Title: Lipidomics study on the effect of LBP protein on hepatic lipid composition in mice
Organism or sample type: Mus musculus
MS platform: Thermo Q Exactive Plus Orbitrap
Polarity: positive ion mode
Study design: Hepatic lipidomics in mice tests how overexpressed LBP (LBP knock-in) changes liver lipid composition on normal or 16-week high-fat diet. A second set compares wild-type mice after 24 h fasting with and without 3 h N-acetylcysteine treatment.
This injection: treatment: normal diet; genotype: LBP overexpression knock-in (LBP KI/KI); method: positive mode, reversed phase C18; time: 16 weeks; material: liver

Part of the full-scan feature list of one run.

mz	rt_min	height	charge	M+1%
513.8451	0.13	3.7e5	-	-
573.9028	0.13	3.0e5	-	-
494.8138	0.13	2.1e5	-	-
345.8988	0.13	1.1e5	-	-
243.0205	0.13	9.3e4	-	-
295.9578	0.13	9.1e4	-	-
852.8047	0.16	1.4e5	1	61
876.8052	0.16	1.4e5	1	51
880.8360	0.16	1.1e5	-	-
824.7735	0.16	7.4e4	-	-
220.9357	0.34	3.8e5	-	-
252.2050	0.36	7.5e4	-	-
226.9526	0.47	1.9e5	-	-
228.1062	0.74	1.4e5	-	-
258.0989	0.79	1.5e5	-	-
239.2257	0.88	1.0e6	-	-
712.2899	0.88	7.7e5	-	-
589.1311	0.88	6.5e5	-	-
427.0773	0.88	4.1e5	-	-
1188.4296	0.90	1.7e6	1	47
1026.3771	0.90	1.6e6	1	37
1009.3505	0.90	8.5e5	-	-
431.1427	0.90	7.2e5	-	-
362.0874	0.90	6.8e5	-	-
864.3213	0.90	5.9e5	-	-
1171.4035	0.90	5.6e5	-	-
846.3116	0.90	4.8e5	-	-
247.0588	0.90	3.6e5	-	-
210.0803	0.90	3.0e5	-	-
829.2863	0.90	2.6e5	-	-
283.2278	0.90	1.5e5	-	-
792.2474	0.92	1.4e6	1	29
223.1186	0.92	1.3e6	-	-
869.2778	0.92	1.3e6	1	46
450.1294	0.92	1.2e6	-	-
612.1843	0.92	1.1e6	1	32
364.1227	0.92	9.8e5	-	-
1047.3057	0.92	8.9e5	1	41
307.0635	0.92	7.5e5	-	-
300.1456	0.92	5.3e5	-	-
385.1719	0.92	4.5e5	-	-
370.2097	0.92	4.2e5	-	-
647.2209	0.92	3.8e5	-	-
285.0837	0.92	3.6e5	-	-
427.1409	0.92	3.5e5	-	-
809.2732	0.92	3.1e5	-	-
917.2607	0.92	3.0e5	-	-
244.0935	0.92	2.8e5	-	-
537.1698	0.92	2.6e5	-	-
249.1860	0.92	2.4e5	-	-
274.0863	0.94	1.7e6	-	-
417.2471	0.94	1.6e6	-	-
795.2421	0.94	1.3e6	1	34
649.2217	0.94	1.3e6	1	26
323.0399	0.94	1.3e6	-	-
468.1398	0.94	1.2e6	1	22
319.1377	0.94	9.9e5	-	-
227.0437	0.94	9.5e5	-	-
359.2051	0.94	8.9e5	-	-
666.2487	0.94	8.8e5	-	-
811.2151	0.94	7.5e5	-	-
406.1335	0.94	7.2e5	-	-
531.3116	0.94	6.2e5	-	-
594.2267	0.94	6.0e5	-	-
453.1247	0.94	5.6e5	-	-
814.2286	0.94	5.2e5	-	-
229.1556	0.94	5.0e5	-	-
277.0903	0.94	4.2e5	-	-
228.0988	0.94	4.2e5	-	-
496.2747	0.94	3.7e5	-	-
514.2856	0.94	3.7e5	-	-
283.1912	0.94	3.4e5	-	-
343.1248	0.94	3.1e5	-	-
622.2578	0.94	2.9e5	-	-
756.2807	0.94	2.7e5	-	-
401.2159	0.94	2.5e5	-	-
515.3170	0.94	2.4e5	-	-
501.1459	0.96	1.7e6	-	-
427.1103	0.96	1.6e6	-	-
690.1316	0.96	1.5e6	-	-
498.2901	0.96	1.4e6	1	25
469.0988	0.96	1.3e6	-	-
668.1495	0.96	1.2e6	-	-
652.1760	0.96	1.1e6	1	23
266.0758	0.96	9.9e5	-	-
674.1580	0.96	8.6e5	-	-
248.1501	0.96	8.3e5	-	-
261.1454	0.96	7.7e5	-	-
322.0558	0.96	7.7e5	-	-
289.0344	0.96	7.3e5	-	-
301.5414	0.96	7.1e5	-	-
325.2496	0.96	6.4e5	-	-
852.1846	0.96	6.0e5	-	-
636.2743	0.96	6.0e5	-	-
304.1765	0.96	6.0e5	-	-
210.1345	0.96	5.9e5	-	-
233.0641	0.96	5.8e5	-	-
335.1113	0.96	5.8e5	-	-
220.1189	0.96	5.4e5	-	-
830.2011	0.96	5.2e5	-	-
557.1498	0.96	4.7e5	-	-
310.1769	0.96	4.6e5	-	-
298.0979	0.96	4.4e5	-	-
218.1396	0.96	4.4e5	-	-
352.9933	0.96	4.2e5	-	-
464.2849	0.96	4.1e5	-	-
1209.3574	0.96	4.0e5	-	-
290.1607	0.96	4.0e5	-	-
276.1452	0.96	3.6e5	-	-
885.2508	0.96	3.6e5	-	-
314.2181	0.96	3.3e5	-	-
836.2111	0.96	3.3e5	-	-
292.2029	0.96	3.3e5	-	-
235.0794	0.96	3.2e5	-	-
640.4058	0.96	3.1e5	-	-
239.1497	0.96	3.1e5	-	-
723.1985	0.96	3.1e5	-	-
270.0652	0.96	3.0e5	-	-
228.0809	0.96	2.8e5	-	-
503.4153	0.96	2.3e5	-	-
798.3279	0.96	2.3e5	-	-
205.0979	0.96	2.2e5	-	-
204.0875	0.96	2.1e5	-	-
603.0913	0.96	1.9e5	-	-
516.3009	0.98	1.7e6	1	39
289.1631	0.98	1.0e6	-	-
512.1038	0.98	9.1e5	-	-
443.0838	0.98	8.0e5	-	-
253.1655	0.98	7.7e5	-	-
226.0848	0.98	7.7e5	-	-
462.2690	0.98	7.2e5	-	-
262.0920	0.98	6.4e5	-	-
278.0659	0.98	5.8e5	-	-
601.0935	0.98	5.7e5	-	-
554.2570	0.98	5.4e5	-	-
397.2115	0.98	5.4e5	-	-
365.2425	0.98	5.4e5	-	-
275.1475	0.98	5.3e5	-	-
552.3429	0.98	5.2e5	-	-
205.0692	0.98	4.9e5	-	-
490.1223	0.98	4.8e5	-	-
706.1059	0.98	4.6e5	-	-
536.3689	0.98	4.4e5	-	-
319.1738	0.98	4.2e5	-	-
204.1239	0.98	4.2e5	-	-
263.1110	0.98	4.2e5	-	-
262.1658	0.98	3.8e5	-	-
287.0399	0.98	3.4e5	-	-
301.1202	0.98	3.1e5	-	-
649.1623	0.98	2.8e5	-	-
340.2604	0.98	2.6e5	-	-
265.1127	1.00	1.7e6	1	17
282.0496	1.00	1.7e6	-	-
303.1787	1.00	1.6e6	-	-
528.0782	1.00	1.4e6	1	15
347.2050	1.00	1.2e6	-	-
342.2497	1.00	1.1e6	-	-
267.1812	1.00	1.0e6	-	-
305.1371	1.00	1.0e6	-	-
223.1548	1.00	8.7e5	-	-
245.1371	1.00	7.9e5	-	-
231.1211	1.00	7.6e5	-	-
203.1511	1.00	7.3e5	-	-
291.1214	1.00	7.1e5	-	-
333.1894	1.00	6.9e5	-	-
439.0394	1.00	6.0e5	-	-
209.1390	1.00	5.9e5	-	-
325.2231	1.00	5.5e5	-	-
257.1481	1.00	5.2e5	-	-
538.2832	1.00	5.1e5	-	-
221.0193	1.00	5.1e5	-	-
328.2338	1.00	5.1e5	-	-
254.1736	1.00	4.8e5	-	-
219.0274	1.00	4.7e5	-	-
332.9572	1.00	4.6e5	-	-
348.9316	1.00	4.2e5	-	-
311.2071	1.00	4.0e5	-	-
386.2757	1.00	3.8e5	-	-
247.0952	1.00	3.8e5	-	-
347.2315	1.00	3.5e5	-	-
423.0657	1.00	3.5e5	-	-
409.1850	1.00	3.3e5	-	-
317.0939	1.00	3.1e5	-	-
405.2468	1.00	2.7e5	-	-
221.1865	1.00	2.5e5	-	-
230.1761	1.00	2.4e5	-	-
261.0496	1.00	2.1e5	-	-
617.0677	1.00	2.0e5	-	-
317.1943	1.02	1.7e6	-	-
319.1527	1.02	1.4e6	-	-
356.2654	1.02	1.4e6	-	-
361.2209	1.02	1.0e6	-	-
377.1949	1.02	1.0e6	1	20
380.0969	1.02	8.8e5	-	-
312.2390	1.02	8.7e5	-	-
363.1790	1.02	8.5e5	-	-
201.9345	1.02	8.1e5	-	-
312.1693	1.02	8.0e5	-	-
414.3077	1.02	7.5e5	-	-
259.1526	1.02	7.5e5	-	-
375.2366	1.02	7.5e5	-	-
237.1705	1.02	7.4e5	-	-
339.2390	1.02	7.2e5	-	-
449.0686	1.02	7.2e5	-	-
298.2232	1.02	6.3e5	-	-
353.2545	1.02	6.1e5	-	-
349.1633	1.02	5.8e5	-	-
544.0520	1.02	5.6e5	-	-
210.0899	1.02	5.5e5	-	-
400.2919	1.02	4.8e5	-	-
275.1264	1.02	4.8e5	-	-
261.1107	1.02	4.7e5	-	-
200.0691	1.02	4.3e5	-	-
305.0854	1.02	3.7e5	-	-
433.0943	1.02	3.6e5	-	-
363.2056	1.02	3.6e5	-	-
500.3061	1.02	3.5e5	-	-
465.0427	1.02	3.5e5	-	-
273.1684	1.02	3.5e5	-	-
364.9055	1.02	3.4e5	-	-
284.2076	1.02	2.9e5	-	-
482.2959	1.02	2.7e5	-	-
246.1709	1.02	2.6e5	-	-
227.1761	1.02	2.5e5	-	-
316.2130	1.02	2.4e5	-	-
608.4069	1.02	2.3e5	-	-
236.9932	1.02	2.2e5	-	-
423.0913	1.04	1.5e6	1	14
333.1685	1.04	1.4e6	-	-
331.2101	1.04	1.1e6	-	-
370.2812	1.04	1.0e6	1	22
391.2106	1.04	8.2e5	-	-
270.1474	1.04	8.1e5	-	-
251.1863	1.04	7.5e5	-	-
611.1229	1.04	4.4e5	-	-
389.2523	1.04	4.4e5	-	-
435.2371	1.04	4.3e5	-	-
218.2123	1.04	4.2e5	-	-
289.1422	1.04	4.1e5	-	-
483.1131	1.04	3.8e5	-	-
421.2211	1.04	3.2e5	-	-
212.9584	1.04	3.0e5	-	-
219.1753	1.04	2.4e5	-	-
241.9988	1.04	2.1e5	-	-
595.1483	1.04	2.1e5	-	-
207.0152	1.04	1.7e5	-	-
345.0010	1.04	1.6e5	-	-
309.2281	1.07	1.1e6	-	-
347.1843	1.07	1.0e6	-	-
326.2547	1.07	8.3e5	-	-
405.2267	1.07	6.0e5	1	21
226.1810	1.07	4.4e5	-	-
236.0805	1.07	3.7e5	-	-
437.2792	1.07	3.4e5	-	-
282.1476	1.07	3.1e5	-	-
449.2530	1.07	2.9e5	-	-
244.1917	1.07	2.3e5	-	-
384.2159	1.07	1.8e5	-	-
326.1852	1.07	1.7e5	-	-
241.1073	1.07	1.6e5	-	-
315.1797	1.07	1.1e5	-	-
409.1636	1.09	5.2e5	1	23
367.2705	1.09	3.6e5	-	-
250.1788	1.09	3.3e5	-	-
366.2054	1.09	2.2e5	-	-
368.2207	1.09	2.1e5	-	-
382.2812	1.09	2.0e5	-	-
440.3237	1.09	1.1e5	-	-
353.8836	1.09	1.0e5	-	-
695.0839	1.09	8.3e4	-	-
384.2970	1.11	9.3e5	1	21
266.1528	1.11	8.5e5	-	-
246.2438	1.11	4.6e5	-	-
265.2020	1.11	3.2e5	-	-
338.2547	1.11	2.9e5	-	-
396.2974	1.11	2.7e5	-	-
431.2194	1.11	1.9e5	-	-
419.2665	1.11	1.8e5	-	-
227.2015	1.11	1.5e5	-	-
381.3134	1.11	1.5e5	-	-
282.2286	1.11	1.5e5	-	-
258.9005	1.11	1.5e5	-	-
302.9265	1.11	1.3e5	-	-
242.9264	1.11	1.1e5	-	-
330.1584	1.11	1.0e5	-	-
340.2707	1.13	8.1e5	1	19
323.2439	1.13	3.1e5	-	-
474.2873	1.13	3.0e5	1	34
267.1239	1.13	2.7e5	-	-
296.2443	1.13	1.4e5	-	-
287.1848	1.13	1.2e5	-	-
264.8456	1.13	9.3e4	-	-
355.2492	1.13	8.9e4	-	-
252.2050	1.13	8.4e4	-	-
350.2104	1.16	1.1e6	1	23
361.2000	1.16	7.3e5	-	-
414.2171	1.16	7.3e5	-	-
228.1969	1.16	6.8e5	-	-
479.3615	1.16	5.9e5	1	28
326.2104	1.16	5.6e5	-	-
345.2260	1.16	3.7e5	-	-
436.3187	1.16	3.7e5	1	32
303.1579	1.16	3.5e5	-	-
373.2002	1.16	3.5e5	-	-
442.3392	1.16	3.4e5	-	-
352.2707	1.16	3.1e5	-	-
279.2179	1.16	2.4e5	-	-
359.1844	1.16	2.1e5	-	-
789.4708	1.16	2.1e5	-	-
357.2267	1.16	1.4e5	-	-
335.2436	1.16	1.1e5	-	-
286.9525	1.16	1.0e5	-	-
329.2700	1.16	7.9e4	-	-
538.8380	1.16	7.7e4	-	-
263.1653	1.16	7.5e4	-	-
398.3129	1.18	5.0e5	1	16
375.2158	1.18	4.5e5	-	-
317.1735	1.18	3.8e5	-	-
421.3189	1.18	3.6e5	-	-
419.2422	1.18	3.2e5	-	-
488.3030	1.18	3.1e5	1	32
410.3129	1.18	2.2e5	-	-
274.8744	1.18	2.1e5	-	-
222.9891	1.18	1.9e5	-	-
387.2145	1.18	1.7e5	-	-
431.2421	1.18	1.4e5	-	-
310.2384	1.18	1.4e5	-	-
456.3547	1.18	1.3e5	-	-
839.3434	1.18	1.3e5	-	-
237.0839	1.18	1.0e5	-	-
356.2897	1.18	9.8e4	-	-
318.9006	1.18	8.0e4	-	-
225.1495	1.18	7.8e4	-	-
354.2863	1.20	5.4e5	-	-
502.3186	1.20	5.0e5	1	38
516.3346	1.20	3.5e5	-	-
348.1952	1.20	3.3e5	-	-
459.2510	1.20	3.3e5	-	-
281.1394	1.20	2.7e5	-	-
359.2419	1.20	2.3e5	-	-
449.3506	1.20	2.1e5	-	-
337.2597	1.20	2.0e5	-	-
331.1895	1.20	1.9e5	-	-
371.2427	1.20	1.9e5	-	-
406.3542	1.20	1.9e5	-	-
454.3395	1.20	1.1e5	-	-
398.2428	1.20	1.0e5	-	-
290.8482	1.20	9.4e4	-	-
362.3278	1.22	1.5e6	1	19
437.1953	1.22	3.5e5	-	-
366.2865	1.22	2.5e5	-	-
424.3287	1.22	1.7e5	1	44
293.2328	1.22	1.5e5	-	-
320.8709	1.22	1.2e5	-	-
433.2582	1.22	1.0e5	-	-
546.4023	1.22	1.0e5	-	-
311.1865	1.22	8.5e4	-	-
383.2210	1.22	8.4e4	-	-
397.2022	1.22	8.3e4	-	-
343.1553	1.22	8.1e4	-	-
412.3288	1.24	2.9e5	-	-
519.4112	1.24	1.1e5	-	-
349.2598	1.24	9.1e4	-	-
489.3999	1.24	9.1e4	-	-
419.3173	1.24	8.2e4	-	-
759.2262	1.24	7.6e4	-	-
352.2262	1.27	4.6e5	1	23
312.2543	1.27	1.3e5	-	-
267.2329	1.27	1.3e5	-	-
867.3753	1.27	1.2e5	-	-
237.1859	1.27	1.1e5	-	-
202.1083	1.27	8.5e4	-	-
212.8433	1.27	7.3e4	-	-
230.2489	1.29	1.4e6	1	17
356.2568	1.29	6.2e5	1	18
340.2839	1.29	4.3e5	1	21
400.2837	1.29	4.1e5	1	23
384.3100	1.29	3.2e5	1	28
368.3021	1.29	3.0e5	-	-
290.2702	1.29	2.2e5	-	-
389.2315	1.29	1.3e5	-	-
301.5423	1.29	9.7e4	-	-
228.2697	1.29	9.6e4	-	-
268.1999	1.29	8.7e4	-	-
467.3752	1.29	8.4e4	-	-
354.2415	1.31	2.1e5	-	-
316.2860	1.31	1.5e5	-	-
286.3114	1.31	1.2e5	-	-
873.7334	1.31	8.3e4	1	82
332.1996	1.34	2.9e5	-	-
426.3445	1.34	1.3e5	-	-
308.0923	1.36	1.7e5	-	-
427.0779	1.36	8.3e4	-	-
348.9232	1.36	7.7e4	-	-
608.2412	1.36	7.3e4	-	-
294.2440	1.38	3.3e5	1	19
272.2596	1.38	2.7e5	-	-
659.2624	1.38	2.7e5	1	33
244.2646	1.38	1.8e5	-	-
681.2444	1.38	1.2e5	-	-
